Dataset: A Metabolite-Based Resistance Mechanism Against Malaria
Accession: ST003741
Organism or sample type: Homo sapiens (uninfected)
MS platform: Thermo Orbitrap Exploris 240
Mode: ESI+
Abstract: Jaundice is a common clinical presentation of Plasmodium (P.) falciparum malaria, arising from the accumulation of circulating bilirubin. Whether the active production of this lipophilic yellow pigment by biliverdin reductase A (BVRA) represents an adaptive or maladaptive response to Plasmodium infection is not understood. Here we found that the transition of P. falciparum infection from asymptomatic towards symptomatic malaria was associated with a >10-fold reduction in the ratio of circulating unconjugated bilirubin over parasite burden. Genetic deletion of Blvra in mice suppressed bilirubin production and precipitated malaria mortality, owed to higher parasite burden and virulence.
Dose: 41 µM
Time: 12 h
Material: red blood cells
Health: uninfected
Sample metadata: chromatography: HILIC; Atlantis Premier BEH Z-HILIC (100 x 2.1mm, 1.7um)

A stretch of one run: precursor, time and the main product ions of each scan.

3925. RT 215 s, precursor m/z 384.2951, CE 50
55.0301|867
59.0492|930
67.9176|903
101.0867|1000

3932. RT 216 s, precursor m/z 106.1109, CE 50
47.0376|70
52.9961|32
60.0808|130
61.0840|62
106.1120|1000

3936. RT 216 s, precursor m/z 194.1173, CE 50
69.0174|326
107.0491|361
135.0442|1000
194.1181|884

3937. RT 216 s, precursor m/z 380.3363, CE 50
51.9404|883
52.2718|875
54.8003|788
168.2135|1000

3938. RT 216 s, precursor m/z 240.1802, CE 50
65.1686|950
94.6793|942
95.5440|1000
199.3666|847

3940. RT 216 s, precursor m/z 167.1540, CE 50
49.7153|271
53.1184|301
72.9158|375
126.5842|322
167.1550|1000

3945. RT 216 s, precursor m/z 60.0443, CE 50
42.0338|10
43.0178|307
60.0443|1000

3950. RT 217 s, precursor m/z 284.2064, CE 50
51.7843|811
71.8073|902
85.4060|951
90.4770|893
128.3405|783
128.8228|1000
154.6484|920
241.2435|846

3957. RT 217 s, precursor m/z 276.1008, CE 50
51.3571|934
75.7923|914
80.7131|862
137.3721|939
142.7791|805
153.8772|875
155.2424|834
228.4131|1000

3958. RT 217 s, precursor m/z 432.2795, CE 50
64.9488|890
79.4775|821
89.0600|1000
98.3129|758
114.7061|862
184.6675|938

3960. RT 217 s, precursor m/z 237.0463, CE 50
59.4950|597
63.0419|628
117.0554|668
181.4321|640
237.0492|1000

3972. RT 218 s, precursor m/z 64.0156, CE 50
44.6333|971
62.2464|1000

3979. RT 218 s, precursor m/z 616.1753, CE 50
467.0972|29
468.1027|45
469.1125|26
482.1183|81
483.1254|134
496.1354|35
497.1422|418
498.0567|26
498.1497|628
557.1625|637
616.1760|1000

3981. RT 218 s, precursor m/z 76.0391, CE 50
61.7221|459
76.0393|1000

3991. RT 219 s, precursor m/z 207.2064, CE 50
48.8392|837
50.2471|872
59.8039|1000
67.5697|880
76.9589|1000
81.9945|861
104.8283|961
202.6203|922

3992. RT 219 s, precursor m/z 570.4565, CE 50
89.0599|1000
96.9441|836
223.8177|882
370.1398|772
461.8861|720

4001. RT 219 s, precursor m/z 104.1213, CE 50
42.0337|53
45.0334|252
58.0649|76
60.0807|1000

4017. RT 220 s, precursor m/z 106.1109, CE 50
46.0367|31
47.0376|54
60.0807|157
61.0840|68
106.1119|1000

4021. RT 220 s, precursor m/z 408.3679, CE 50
56.9846|855
71.4979|833
100.1927|1000
107.2829|866
156.0679|858
158.4897|826
391.1796|937

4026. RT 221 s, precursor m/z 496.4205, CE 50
89.0597|948
126.9539|755
129.0909|805
131.1612|1000
315.0921|888
458.4770|924
479.4978|925

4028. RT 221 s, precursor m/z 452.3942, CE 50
51.8415|557
60.1063|546
63.5671|545
89.0597|1000
126.8133|579
159.8732|605
392.1199|598

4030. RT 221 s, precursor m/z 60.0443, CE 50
42.0338|11
43.0178|326
60.0443|1000

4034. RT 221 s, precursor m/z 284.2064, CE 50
50.8177|894
53.1110|797
56.5330|919
60.4120|1000
65.9686|903
100.5148|879
106.5193|872
108.0313|924
131.3234|976
217.5417|908

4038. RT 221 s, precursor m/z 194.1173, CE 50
58.0650|584
61.2488|407
135.0438|972
194.1169|1000

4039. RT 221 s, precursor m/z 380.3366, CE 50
56.3068|914
64.5811|904
67.4849|957
71.0571|942
126.4980|1000
136.2561|937
136.2688|889
167.9376|977
199.8907|933

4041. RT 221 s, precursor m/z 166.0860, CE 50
42.2510|613
53.2897|623
99.5636|605
107.3004|651
120.0809|1000

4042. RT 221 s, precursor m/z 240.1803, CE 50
60.1391|1000
65.6428|949
88.6194|907
100.2117|819
121.3497|797
132.2842|866

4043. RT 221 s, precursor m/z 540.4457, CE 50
61.6406|970
83.1570|888
87.1403|894
87.8328|920
181.2270|955
437.6609|1000
457.6026|904

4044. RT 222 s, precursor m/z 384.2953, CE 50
59.0491|1000
83.8764|753
113.4081|718

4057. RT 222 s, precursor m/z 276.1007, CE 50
141.0125|1000
151.1097|678
211.1945|638
244.0724|795

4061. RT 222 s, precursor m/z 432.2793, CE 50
89.0598|830
98.9039|877
131.0309|977
285.9436|1000

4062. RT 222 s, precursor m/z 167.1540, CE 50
48.3829|261
77.9232|268
86.8259|236
110.2272|282
167.1549|1000

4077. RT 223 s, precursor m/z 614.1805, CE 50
109.8853|306
270.1395|284
480.1276|402
495.1520|533
496.1547|898
555.1707|937
614.1827|1000

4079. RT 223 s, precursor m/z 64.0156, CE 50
40.5043|914
40.8403|782
41.0492|746
41.1377|776
42.1675|812
46.1564|789
47.9647|785
48.2384|977
49.2843|1000
49.5574|836
51.3776|760
53.3447|862
53.7204|889
55.4820|765
56.6207|767
59.2508|782
60.9088|664
60.9268|725
61.4089|783

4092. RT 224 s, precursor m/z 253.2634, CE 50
54.8957|215
105.8688|187
163.9895|210
178.7861|202
253.2639|1000

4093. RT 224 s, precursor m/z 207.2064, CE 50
51.1353|853
72.5397|808
97.8500|791
139.1843|1000
149.4091|849

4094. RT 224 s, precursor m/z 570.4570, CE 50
89.0596|1000
124.8834|413
139.3676|500
278.6315|483
280.2738|478

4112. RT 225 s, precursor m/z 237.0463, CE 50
50.3745|486
50.9111|474
55.2166|501
55.2265|444
67.1813|465
79.7075|455
237.0471|1000

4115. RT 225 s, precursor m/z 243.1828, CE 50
64.5751|683
73.7722|827
79.3973|931
100.3760|722
104.1075|1000
111.5274|762
180.2384|685

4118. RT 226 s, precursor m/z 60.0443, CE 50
42.0338|12
43.0178|302
60.0443|1000

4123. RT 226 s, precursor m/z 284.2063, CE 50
67.5230|1000
68.4198|981
102.2134|889

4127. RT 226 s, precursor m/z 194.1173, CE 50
135.0446|1000
169.7146|355
194.1173|565

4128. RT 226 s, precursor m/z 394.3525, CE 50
74.9073|860
88.0357|894
291.7214|732
323.2547|1000

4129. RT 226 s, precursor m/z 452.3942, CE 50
83.8880|628
89.0596|1000
95.0740|851
197.9252|551
246.1035|649
284.8397|712
361.4119|586

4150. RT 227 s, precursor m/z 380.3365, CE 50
92.5068|923
179.9319|1000
197.2893|985
228.4244|937

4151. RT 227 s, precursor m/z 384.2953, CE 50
52.8961|773
55.1994|860
59.0491|1000
73.1672|823
128.7064|916
133.3779|840
156.5453|987

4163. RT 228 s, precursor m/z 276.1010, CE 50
60.0811|564
124.9403|558
149.8647|695
244.0743|1000

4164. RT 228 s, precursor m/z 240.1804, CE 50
54.2863|956
69.6701|1000
84.0822|866
86.1712|904
90.3569|941
212.8774|945

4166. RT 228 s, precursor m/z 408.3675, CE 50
53.1174|797
56.2981|778
77.9304|741
89.4923|981
144.5415|922
192.2024|1000

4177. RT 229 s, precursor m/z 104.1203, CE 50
42.0338|62
45.0334|262
58.0650|102
60.0807|1000

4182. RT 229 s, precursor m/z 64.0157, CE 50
42.2996|1000
47.8759|967
